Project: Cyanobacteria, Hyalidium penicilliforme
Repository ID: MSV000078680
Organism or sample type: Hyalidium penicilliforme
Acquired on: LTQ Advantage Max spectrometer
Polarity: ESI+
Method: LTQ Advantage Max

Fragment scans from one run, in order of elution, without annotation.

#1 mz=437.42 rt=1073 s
m/z 150.97;10.9 | 165.08;10.4 | 176.81;12.2 | 192.79;10.2 | 201.10;9.6 | 239.29;10.0 | 262.91;10.2 | 268.01;19.1 | 269.98;16.4 | 270.99;18.0 | 281.66;13.1 | 282.89;12.0 | 284.85;19.0 | 291.27;11.8 | 297.90;14.1 | 313.48;10.5 | 315.49;12.1 | 317.05;21.9 | 329.35;15.0 | 360.22;10.8 | 364.22;27.6 | 372.76;15.7 | 373.58;19.6 | 377.82;18.4 | 392.15;15.2 | 401.07;12.5 | 402.39;14.1 | 405.07;39.7 | 409.09;10.6 | 410.28;12.2 | 411.96;11.9 | 419.17;100.0 | 420.14;19.9 | 423.47;30.8 | 428.55;27.8 | 437.18;66.5.

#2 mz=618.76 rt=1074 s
m/z 224.53;8.4 | 235.46;7.2 | 251.86;5.8 | 263.09;5.3 | 288.90;4.9 | 391.18;8.4 | 407.65;4.9 | 409.71;5.0 | 427.98;10.9 | 480.16;7.7 | 483.42;25.4 | 484.19;14.3 | 498.18;7.3 | 498.81;11.2 | 499.43;8.4 | 501.02;5.9 | 512.31;9.3 | 536.98;5.0 | 538.54;18.8 | 539.39;37.8 | 557.33;7.4 | 559.33;78.5 | 560.33;100.0 | 561.28;31.1 | 575.34;10.9 | 584.72;11.0 | 586.48;20.5 | 587.58;9.8 | 590.81;5.7 | 592.49;8.4 | 600.24;24.5 | 601.35;33.9 | 602.28;4.7 | 603.93;10.2 | 604.69;7.0 | 610.94;9.9.

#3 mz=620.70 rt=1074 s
m/z 252.88;10.5 | 275.32;7.4 | 328.22;6.9 | 365.23;5.1 | 369.01;22.7 | 379.19;9.3 | 381.79;6.5 | 421.51;14.6 | 444.11;13.5 | 453.00;8.4 | 480.59;6.0 | 484.41;23.1 | 490.50;7.3 | 497.30;19.8 | 501.01;14.1 | 503.27;6.5 | 504.91;5.6 | 507.10;9.8 | 531.31;29.9 | 540.19;8.4 | 541.13;6.0 | 548.75;13.4 | 549.46;19.5 | 553.11;41.8 | 560.46;37.1 | 561.36;20.2 | 562.30;10.5 | 575.81;6.8 | 577.46;13.7 | 585.01;34.5 | 588.28;100.0 | 589.35;17.4 | 592.09;6.4 | 601.93;44.1 | 603.19;97.2 | 605.56;6.3.

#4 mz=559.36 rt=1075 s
m/z 220.91;1.1 | 237.08;1.1 | 239.10;5.9 | 265.19;3.0 | 331.09;1.7 | 347.29;1.1 | 391.45;2.1 | 435.37;2.4 | 439.33;100.0 | 440.37;24.5 | 455.28;3.4 | 471.17;4.5 | 472.17;1.0 | 479.31;81.0 | 480.31;19.9 | 514.84;1.0.

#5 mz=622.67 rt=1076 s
m/z 184.12;14.0 | 217.19;17.6 | 246.58;14.7 | 266.24;15.1 | 282.24;35.0 | 300.60;22.7 | 340.30;46.9 | 353.38;17.2 | 355.02;25.6 | 356.60;15.6 | 357.58;16.4 | 358.54;49.0 | 371.17;12.9 | 396.95;100.0 | 411.80;13.7 | 414.13;32.1 | 439.14;21.4 | 451.16;37.2 | 454.27;14.8 | 483.37;15.8 | 497.14;78.3 | 504.97;16.3 | 523.72;15.3 | 550.54;16.1 | 554.69;15.7 | 555.48;22.6 | 563.09;88.7 | 564.18;26.7 | 572.26;13.6 | 578.72;28.2 | 579.38;40.8 | 581.56;24.5 | 586.26;14.4 | 604.27;64.9 | 605.35;50.8 | 606.27;19.1.

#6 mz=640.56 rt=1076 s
m/z 261.16;6.2 | 302.16;4.8 | 341.51;4.6 | 367.39;4.2 | 371.51;4.3 | 387.09;9.9 | 392.30;5.4 | 396.11;9.7 | 398.00;9.8 | 423.93;4.5 | 452.04;10.7 | 485.24;21.3 | 495.32;6.0 | 497.18;13.7 | 502.64;7.9 | 504.24;20.6 | 506.96;5.1 | 514.50;7.7 | 520.05;4.7 | 525.63;11.0 | 529.21;8.5 | 536.45;10.8 | 552.18;5.9 | 554.36;8.7 | 559.03;5.4 | 561.56;23.0 | 563.49;15.3 | 579.29;31.9 | 594.21;4.0 | 596.27;10.7 | 597.40;11.8 | 602.10;5.1 | 608.17;8.0 | 608.96;18.9 | 622.13;27.2 | 623.22;100.0.

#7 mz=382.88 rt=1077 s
m/z 134.82;25.7 | 142.80;17.8 | 158.13;13.6 | 161.06;14.7 | 173.06;38.4 | 191.07;45.2 | 191.99;9.3 | 194.10;12.7 | 202.94;20.0 | 209.17;27.9 | 222.24;27.4 | 224.37;17.9 | 235.13;14.9 | 261.23;16.2 | 278.02;14.7 | 281.28;9.6 | 298.28;15.5 | 310.31;45.4 | 319.79;14.6 | 323.43;13.0 | 327.21;38.9 | 335.66;24.4 | 336.50;13.9 | 337.37;13.5 | 338.37;11.4 | 342.51;10.2 | 344.09;23.7 | 347.26;10.8 | 350.36;16.3 | 351.35;10.4 | 352.15;25.0 | 355.40;51.6 | 364.52;39.5 | 365.31;100.0 | 373.32;32.2 | 383.16;31.1.

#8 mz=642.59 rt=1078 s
m/z 292.18;17.8 | 304.07;10.1 | 316.37;5.6 | 392.54;16.7 | 418.07;5.2 | 485.67;11.2 | 493.33;7.3 | 513.09;8.9 | 517.14;5.1 | 522.21;8.8 | 529.51;15.1 | 530.38;17.3 | 531.00;12.9 | 532.50;5.9 | 537.14;10.3 | 544.23;11.2 | 554.21;7.5 | 561.20;6.7 | 562.24;34.3 | 563.49;5.1 | 577.07;10.0 | 581.02;28.3 | 583.01;33.9 | 596.59;6.5 | 597.27;31.2 | 599.11;6.7 | 599.87;9.6 | 602.43;10.0 | 603.97;10.0 | 607.09;100.0 | 610.26;19.0 | 611.03;18.3 | 615.40;9.0 | 624.25;96.1 | 625.44;32.5 | 642.68;24.5.

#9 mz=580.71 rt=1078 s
m/z 186.07;6.3 | 229.29;4.1 | 274.05;6.4 | 322.02;95.3 | 323.23;8.1 | 324.36;4.9 | 347.37;10.0 | 388.56;4.9 | 407.18;7.2 | 411.25;6.7 | 460.27;10.5 | 477.90;14.1 | 493.27;4.9 | 498.01;16.3 | 499.48;7.0 | 501.31;100.0 | 507.09;4.8 | 508.15;5.5 | 509.47;5.9 | 510.32;4.4 | 518.61;4.7 | 519.29;6.3 | 522.16;10.2 | 523.24;37.6 | 524.05;3.8 | 525.38;4.0 | 537.25;22.3 | 548.31;6.3 | 549.23;19.7 | 562.24;17.9 | 563.26;33.7 | 564.97;4.4 | 566.05;3.6 | 571.13;11.4 | 571.90;10.4 | 580.53;11.8.

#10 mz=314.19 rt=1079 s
m/z 92.74;2.4 | 99.79;3.1 | 100.83;7.3 | 101.85;2.9 | 106.98;2.7 | 108.56;2.4 | 111.37;5.1 | 112.46;4.5 | 119.06;5.9 | 119.98;6.3 | 132.86;4.7 | 134.96;4.6 | 140.88;2.1 | 141.98;3.2 | 148.97;5.6 | 150.13;10.7 | 154.00;3.1 | 155.20;7.7 | 175.03;32.5 | 175.96;82.1 | 177.08;100.0 | 191.97;4.8 | 193.08;13.8 | 194.06;17.5 | 205.87;3.3 | 210.84;2.5 | 214.16;7.3 | 214.98;2.2 | 219.01;2.5 | 230.03;42.0 | 231.08;78.0 | 232.04;94.4 | 242.19;3.2 | 243.00;5.2 | 276.07;77.0 | 300.00;2.7.

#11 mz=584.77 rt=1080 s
m/z 257.17;11.2 | 270.85;13.5 | 347.62;16.0 | 355.08;20.1 | 362.25;21.7 | 396.49;16.6 | 400.67;19.5 | 415.20;19.6 | 434.82;16.2 | 467.40;11.5 | 468.68;10.7 | 478.70;26.9 | 484.14;42.7 | 488.01;15.5 | 496.73;22.2 | 497.36;12.9 | 504.60;40.7 | 507.56;24.2 | 523.49;24.2 | 525.08;19.5 | 535.31;13.6 | 538.09;14.8 | 539.73;14.7 | 540.45;15.2 | 541.26;25.3 | 546.39;18.2 | 548.23;14.9 | 551.24;19.2 | 552.35;20.3 | 553.17;44.3 | 566.26;46.4 | 567.36;100.0 | 569.03;28.8 | 570.20;25.2 | 576.00;30.2 | 584.92;21.9.

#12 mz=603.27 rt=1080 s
m/z 221.06;1.5 | 239.19;4.5 | 265.05;4.1 | 283.10;2.1 | 309.12;2.0 | 391.33;1.1 | 435.37;1.0 | 439.24;1.2 | 440.95;1.7 | 480.59;1.3 | 483.32;100.0 | 484.38;31.3 | 499.46;5.4 | 500.49;1.2 | 515.29;2.4 | 522.67;2.1 | 523.29;52.4 | 524.29;19.3 | 527.54;2.9 | 584.33;1.2 | 585.42;1.1.

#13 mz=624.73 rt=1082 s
m/z 184.93;8.0 | 282.68;10.6 | 302.28;8.8 | 321.22;6.0 | 326.29;8.0 | 352.95;13.4 | 358.53;9.5 | 397.21;10.3 | 398.15;17.3 | 413.19;9.8 | 430.76;21.1 | 440.57;9.4 | 443.00;7.8 | 481.16;6.1 | 498.31;19.9 | 499.14;30.9 | 506.87;6.8 | 514.32;6.3 | 528.05;6.0 | 542.25;5.8 | 543.95;13.2 | 545.41;100.0 | 547.23;7.7 | 549.20;40.8 | 551.44;11.3 | 553.40;81.2 | 556.66;6.7 | 563.17;11.2 | 564.34;22.0 | 565.19;7.4 | 580.70;7.3 | 581.31;36.7 | 588.51;13.8 | 597.08;15.8 | 606.12;50.5 | 607.18;45.5.

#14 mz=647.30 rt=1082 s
m/z 195.07;1.2 | 238.97;3.5 | 265.03;3.8 | 283.10;2.1 | 309.00;1.4 | 391.23;1.3 | 523.39;1.3 | 527.39;100.0 | 528.36;31.8 | 543.32;2.0 | 560.33;1.1 | 567.35;32.8 | 568.34;7.9 | 609.08;1.2.

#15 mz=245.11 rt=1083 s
m/z 86.63;1.5 | 110.79;1.9 | 118.78;5.1 | 120.78;2.7 | 122.75;2.3 | 123.76;1.7 | 125.90;1.1 | 130.79;1.7 | 135.19;3.2 | 148.83;1.4 | 152.01;1.5 | 152.96;1.1 | 160.94;3.0 | 173.15;3.6 | 174.82;1.0 | 177.00;1.3 | 180.92;1.2 | 185.23;3.8 | 187.96;1.9 | 198.18;1.3 | 198.89;2.2 | 203.60;2.6 | 208.93;2.6 | 213.97;3.4 | 217.06;8.0 | 218.35;1.2 | 220.12;14.8 | 226.98;12.8 | 229.12;100.0 | 230.18;2.0 | 231.19;1.3 | 236.15;19.0.

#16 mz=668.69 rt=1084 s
m/z 310.08;14.5 | 313.59;6.3 | 332.64;9.9 | 347.02;8.4 | 359.79;30.0 | 379.66;8.3 | 397.29;53.3 | 404.91;7.6 | 408.81;22.2 | 415.24;6.6 | 428.57;14.1 | 457.88;5.8 | 527.57;10.1 | 529.26;12.3 | 532.19;9.1 | 533.07;43.1 | 538.32;13.1 | 559.56;5.8 | 561.58;14.1 | 589.41;100.0 | 590.59;8.7 | 593.39;12.3 | 597.21;9.7 | 598.16;18.5 | 608.77;24.9 | 610.63;15.1 | 611.24;42.2 | 618.23;8.3 | 625.50;13.2 | 632.09;20.0 | 633.67;8.1 | 636.23;49.4 | 637.58;24.6 | 641.02;7.1 | 650.47;72.5 | 651.45;40.3.

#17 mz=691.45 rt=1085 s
m/z 239.15;3.6 | 265.09;2.1 | 283.13;1.6 | 309.19;1.8 | 391.44;1.2 | 527.43;1.4 | 571.41;100.0 | 572.52;29.3 | 603.30;3.0 | 611.22;10.6 | 612.08;2.5 | 659.22;1.4 | 672.37;1.3.

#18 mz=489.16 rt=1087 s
m/z 217.17;1.2 | 234.14;4.2 | 235.20;1.6 | 266.15;1.3 | 276.30;1.2 | 276.94;1.2 | 307.14;1.1 | 313.05;1.5 | 316.18;6.1 | 322.22;1.1 | 328.06;4.3 | 340.14;7.5 | 348.12;2.9 | 352.80;4.1 | 353.52;1.2 | 356.25;1.5 | 359.62;1.6 | 372.03;2.8 | 374.08;75.5 | 375.09;1.1 | 406.01;96.0 | 425.14;1.6 | 428.31;1.2 | 429.51;2.6 | 431.12;1.4 | 452.29;1.2 | 457.11;100.0 | 462.50;2.0 | 470.97;5.4 | 488.96;1.5.

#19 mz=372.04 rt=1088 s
m/z 134.03;7.8 | 172.96;3.6 | 211.94;5.2 | 219.18;6.0 | 223.22;6.2 | 228.82;2.1 | 230.20;4.3 | 235.91;2.7 | 241.21;3.4 | 245.79;2.6 | 250.22;4.4 | 268.17;9.0 | 269.19;23.2 | 274.25;9.1 | 275.09;3.1 | 284.21;2.0 | 293.21;2.5 | 294.20;2.0 | 298.15;4.0 | 301.58;6.3 | 311.22;4.9 | 312.23;12.0 | 315.97;4.2 | 326.48;3.3 | 328.74;2.6 | 335.27;7.4 | 344.04;5.2 | 345.08;21.8 | 353.78;29.3 | 354.48;28.1 | 355.27;5.4 | 356.25;15.3 | 357.35;12.5 | 358.16;14.8 | 368.89;4.3 | 372.39;100.0.

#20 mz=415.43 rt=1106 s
m/z 142.67;4.1 | 183.80;3.3 | 200.19;4.1 | 201.13;7.8 | 209.32;3.2 | 220.17;5.4 | 239.15;5.9 | 246.19;7.3 | 261.30;3.9 | 262.29;4.1 | 266.96;11.2 | 271.39;5.6 | 296.01;5.1 | 302.18;3.6 | 303.07;3.1 | 315.48;8.1 | 316.96;14.4 | 328.15;7.2 | 337.25;7.7 | 345.12;9.7 | 347.15;6.6 | 355.26;20.2 | 356.59;4.0 | 365.96;4.3 | 371.03;3.6 | 372.99;5.0 | 378.64;5.5 | 382.14;9.4 | 383.15;28.9 | 386.99;11.2 | 388.55;4.0 | 397.12;100.0 | 398.31;29.5 | 399.79;7.6 | 401.45;6.9 | 415.24;33.6.

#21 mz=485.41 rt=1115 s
m/z 142.78;45.5 | 317.37;2.1 | 358.74;1.5 | 361.25;2.9 | 365.18;16.4 | 366.22;4.1 | 381.09;2.1 | 381.92;1.0 | 397.33;2.9 | 405.20;100.0 | 406.31;20.6 | 425.32;1.9 | 438.93;2.1 | 448.95;2.3 | 455.44;1.0 | 467.38;2.4 | 468.48;1.6.

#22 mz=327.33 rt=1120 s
m/z 132.97;22.5 | 145.04;16.8 | 147.39;18.7 | 160.99;50.4 | 164.96;14.7 | 170.86;17.7 | 173.14;11.1 | 174.81;12.5 | 180.75;6.6 | 185.08;19.6 | 188.99;7.7 | 190.81;17.0 | 193.08;6.9 | 199.17;12.4 | 210.89;10.9 | 213.07;7.5 | 215.75;9.2 | 227.22;15.5 | 231.23;20.8 | 233.16;39.9 | 234.11;19.4 | 235.30;19.3 | 244.96;29.1 | 250.81;100.0 | 257.19;17.8 | 267.70;25.8 | 268.34;93.7 | 270.93;11.1 | 281.45;14.9 | 291.15;37.3 | 295.01;9.8 | 298.88;6.8 | 302.36;20.1 | 309.28;80.8 | 310.58;9.5 | 327.25;15.6.

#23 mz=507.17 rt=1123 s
m/z 167.94;3.8 | 243.17;4.4 | 261.33;4.6 | 272.28;7.1 | 283.09;5.5 | 320.16;4.8 | 335.49;3.6 | 337.08;5.2 | 346.13;3.7 | 366.44;5.5 | 370.97;9.0 | 381.31;19.1 | 390.22;6.4 | 391.08;9.5 | 397.44;4.1 | 405.16;3.7 | 409.42;37.1 | 421.60;12.3 | 422.59;6.6 | 423.31;6.9 | 424.09;4.0 | 427.30;100.0 | 431.32;4.3 | 446.51;9.8 | 447.18;6.4 | 466.77;4.1 | 470.21;5.5 | 471.05;8.7 | 472.01;3.6 | 473.94;17.4 | 474.99;16.5 | 476.28;5.7 | 488.60;4.8 | 489.62;9.7 | 491.17;8.0 | 498.50;3.6.

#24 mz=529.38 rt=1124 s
m/z 238.92;3.0 | 361.38;3.5 | 405.34;4.3 | 409.31;100.0 | 410.35;28.0 | 425.26;4.3 | 426.28;1.1 | 441.15;3.8 | 449.32;84.8 | 450.35;22.4 | 511.25;1.3 | 529.10;1.8.

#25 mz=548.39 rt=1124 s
m/z 308.09;16.0 | 309.16;1.5 | 324.16;4.3 | 380.09;100.0 | 381.22;7.4 | 458.16;2.5 | 476.19;45.4 | 477.17;5.8 | 530.24;34.6 | 531.29;4.2.

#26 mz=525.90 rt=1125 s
m/z 265.06;7.2 | 302.95;100.0 | 304.25;17.0 | 307.26;5.9 | 321.30;6.1 | 331.22;11.4 | 372.69;6.6 | 381.29;9.7 | 416.48;21.0 | 419.49;9.2 | 425.36;7.1 | 429.51;8.6 | 437.19;8.2 | 441.14;10.4 | 442.48;18.7 | 443.38;18.7 | 444.21;33.0 | 445.16;53.9 | 446.43;9.3 | 457.44;8.8 | 459.02;16.9 | 462.39;14.9 | 465.25;7.8 | 466.06;6.1 | 469.21;6.2 | 479.24;6.1 | 481.16;6.6 | 493.43;13.8 | 498.41;12.4 | 500.08;5.9 | 506.63;16.5 | 507.39;8.2 | 508.36;13.8 | 509.52;6.1 | 511.72;7.4 | 516.24;7.6.

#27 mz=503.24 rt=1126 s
m/z 184.97;1.9 | 220.16;1.6 | 223.10;1.4 | 230.20;1.8 | 236.05;1.4 | 248.00;15.9 | 249.08;6.9 | 262.26;1.4 | 280.08;9.2 | 281.04;1.5 | 330.00;3.2 | 331.19;2.1 | 332.23;1.8 | 333.11;6.0 | 341.04;16.3 | 354.06;4.8 | 361.92;2.5 | 370.19;4.2 | 386.07;2.9 | 388.07;65.4 | 419.38;1.6 | 420.05;87.2 | 443.21;2.3 | 447.16;1.3 | 453.09;3.4 | 460.35;3.7 | 467.41;1.8 | 471.21;100.0 | 475.39;2.9 | 476.30;1.8 | 484.39;4.2 | 485.31;6.2 | 487.31;2.2 | 488.31;5.6 | 489.20;4.9 | 503.16;7.6.

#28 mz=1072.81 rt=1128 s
m/z 393.25;16.0 | 498.30;34.0 | 572.07;14.7 | 575.37;14.6 | 658.26;50.8 | 671.08;17.0 | 681.54;44.6 | 759.51;20.5 | 774.66;30.8 | 818.54;19.4 | 867.99;29.7 | 869.89;31.0 | 873.15;27.8 | 882.12;19.0 | 885.54;24.9 | 889.45;20.9 | 892.34;21.1 | 936.23;100.0 | 951.66;21.2 | 959.28;19.4 | 964.94;23.3 | 969.29;19.8 | 997.88;20.0 | 999.47;41.1 | 1000.31;35.1 | 1009.16;14.8 | 1011.22;21.7 | 1017.31;20.2 | 1028.60;65.1 | 1029.66;15.2 | 1035.50;67.2 | 1036.92;67.5 | 1037.57;29.1 | 1052.51;16.5 | 1054.25;55.8 | 1054.86;38.0.

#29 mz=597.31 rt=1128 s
m/z 461.17;3.9 | 497.25;1.0 | 498.02;1.1 | 503.33;25.1 | 504.47;4.3 | 521.17;4.4 | 529.32;16.1 | 550.97;1.3 | 553.31;100.0 | 554.30;19.3 | 560.27;1.8 | 561.17;1.7 | 564.57;5.5 | 565.21;94.6 | 566.25;20.8 | 569.00;10.2 | 570.14;3.6 | 577.62;1.3 | 578.37;5.6 | 579.25;15.6 | 580.25;3.9.

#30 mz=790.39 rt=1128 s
m/z 548.23;3.4 | 643.27;1.6 | 670.34;5.6 | 671.34;1.8 | 686.30;6.9 | 687.43;1.3 | 703.36;5.3 | 728.46;1.1 | 730.29;100.0 | 731.34;24.5 | 746.31;22.3 | 747.46;6.5.

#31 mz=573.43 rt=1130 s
m/z 221.15;1.5 | 239.14;4.6 | 265.07;4.0 | 361.21;1.3 | 405.30;3.3 | 449.53;2.1 | 453.28;100.0 | 454.32;27.9 | 469.35;3.5 | 470.38;1.0 | 485.22;5.0 | 486.37;1.1 | 493.29;79.3 | 494.34;21.7 | 500.17;8.0 | 501.16;2.9.

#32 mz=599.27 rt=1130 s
m/z 209.18;3.5 | 220.93;4.3 | 237.18;4.8 | 364.37;5.2 | 390.38;2.7 | 391.33;2.9 | 415.02;6.4 | 462.57;4.3 | 463.27;2.9 | 469.50;2.8 | 489.46;3.1 | 497.29;2.7 | 499.41;3.6 | 504.29;18.6 | 505.06;2.9 | 507.21;44.8 | 508.24;14.4 | 518.46;4.9 | 520.06;2.9 | 525.54;7.3 | 530.41;3.3 | 553.16;9.6 | 554.34;96.2 | 555.32;24.2 | 563.04;6.1 | 565.59;18.2 | 566.25;100.0 | 567.23;31.3 | 568.20;3.9 | 570.56;9.2 | 571.36;9.3 | 580.19;32.2 | 581.25;34.7 | 582.10;5.6 | 583.15;2.7 | 589.38;3.8.

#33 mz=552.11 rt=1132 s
m/z 270.15;7.4 | 302.32;8.3 | 347.37;7.5 | 362.90;7.1 | 367.36;9.9 | 381.18;15.9 | 382.21;47.4 | 383.20;28.2 | 384.49;20.9 | 410.84;16.0 | 412.10;10.5 | 462.73;13.4 | 468.30;15.4 | 469.06;14.0 | 470.64;8.9 | 471.33;100.0 | 472.37;40.6 | 476.58;7.0 | 478.49;13.6 | 479.19;12.6 | 491.02;12.9 | 492.28;8.4 | 493.04;9.8 | 504.61;10.1 | 506.41;8.5 | 512.28;10.2 | 516.16;22.9 | 519.10;12.0 | 520.03;10.2 | 522.85;32.9 | 523.79;21.8 | 533.35;55.7 | 534.40;39.4 | 538.16;9.4 | 543.11;9.8 | 552.04;13.6.

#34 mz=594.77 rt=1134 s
m/z 185.95;2.3 | 214.85;2.0 | 261.32;4.1 | 298.40;2.3 | 317.06;2.3 | 323.35;2.8 | 391.35;2.0 | 424.23;2.4 | 429.07;2.7 | 461.41;3.7 | 476.67;2.1 | 506.14;3.8 | 507.10;2.5 | 514.39;8.7 | 515.35;19.2 | 520.76;7.0 | 531.21;4.6 | 532.13;1.8 | 535.33;3.5 | 536.30;4.7 | 537.52;2.6 | 550.84;5.6 | 551.54;8.5 | 554.13;4.3 | 558.08;25.4 | 559.06;9.3 | 562.62;3.9 | 563.24;5.2 | 564.60;5.4 | 566.54;2.6 | 567.65;1.9 | 576.15;100.0 | 577.20;27.3 | 578.28;2.8 | 579.07;2.0 | 585.62;2.5.

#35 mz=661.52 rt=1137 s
m/z 239.06;4.5 | 265.14;2.6 | 283.05;2.0 | 309.13;2.2 | 497.53;1.3 | 541.42;100.0 | 542.41;31.6 | 557.57;2.7 | 573.39;1.4 | 581.36;28.9 | 582.44;8.3.

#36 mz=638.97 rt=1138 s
m/z 203.09;4.8 | 279.14;8.0 | 308.98;3.7 | 369.15;4.0 | 430.23;5.3 | 444.14;6.0 | 454.90;14.6 | 462.46;5.9 | 492.16;4.6 | 514.04;4.3 | 517.26;4.3 | 518.39;9.8 | 521.27;7.7 | 535.57;7.3 | 545.92;4.2 | 548.15;68.9 | 558.24;3.9 | 559.32;69.7 | 561.57;27.2 | 563.65;5.8 | 575.76;4.4 | 579.27;38.4 | 580.28;12.1 | 587.94;11.4 | 592.69;9.1 | 594.82;7.1 | 595.48;9.9 | 602.11;8.7 | 602.90;15.4 | 604.89;7.7 | 606.23;79.6 | 607.26;40.0 | 608.33;7.4 | 618.65;5.6 | 620.38;49.2 | 621.29;100.0.

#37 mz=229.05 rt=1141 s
m/z 89.05;3.1 | 93.74;7.1 | 94.90;2.8 | 100.98;3.3 | 104.69;18.1 | 107.83;100.0 | 114.88;11.6 | 118.85;6.3 | 120.72;8.8 | 129.91;24.9 | 130.68;5.6 | 132.89;14.3 | 138.99;5.4 | 140.85;7.5 | 142.67;19.6 | 144.98;4.6 | 146.83;14.2 | 150.89;56.3 | 157.10;5.1 | 159.20;20.6 | 161.02;3.8 | 168.60;8.3 | 169.24;34.0 | 170.99;3.1 | 172.00;12.7 | 173.20;17.8 | 182.98;13.6 | 184.23;4.8 | 187.21;14.4 | 201.10;20.3 | 211.12;14.5 | 213.30;5.0 | 215.00;9.1.

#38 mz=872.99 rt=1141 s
m/z 265.38;1.3 | 296.48;1.3 | 362.92;1.3 | 465.34;3.0 | 486.00;1.5 | 506.86;2.3 | 517.57;1.8 | 523.51;2.1 | 534.35;1.7 | 535.00;2.1 | 538.42;1.9 | 583.34;5.8 | 616.13;1.8 | 617.53;1.9 | 673.39;2.0 | 679.32;1.5 | 683.22;2.3 | 699.64;1.6 | 703.48;1.9 | 717.21;1.3 | 726.17;1.6 | 732.80;1.4 | 736.17;7.8 | 737.49;100.0 | 738.23;4.7 | 753.81;2.5 | 785.38;2.0 | 792.89;1.7 | 799.07;2.5 | 803.94;2.0 | 813.24;3.9 | 822.22;1.3 | 836.20;5.5 | 837.27;5.1 | 854.02;10.1 | 855.24;11.5.

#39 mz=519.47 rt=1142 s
m/z 236.12;1.4 | 276.90;1.1 | 280.30;1.0 | 289.10;39.8 | 290.20;6.3 | 298.84;2.5 | 307.07;18.5 | 308.21;3.8 | 345.16;13.8 | 346.18;4.4 | 363.29;6.8 | 439.21;2.7 | 440.34;1.2 | 457.28;100.0 | 458.27;29.7 | 463.30;1.0 | 475.28;47.8 | 476.38;12.0 | 483.13;1.1 | 487.20;1.8 | 501.12;6.4 | 502.35;4.0.

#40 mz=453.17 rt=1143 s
m/z 165.13;1.3 | 179.08;1.5 | 209.06;2.5 | 221.05;100.0 | 226.96;5.0 | 290.91;1.2 | 319.06;51.8 | 417.05;1.7 | 434.55;3.5 | 435.21;22.2 | 453.24;1.3.
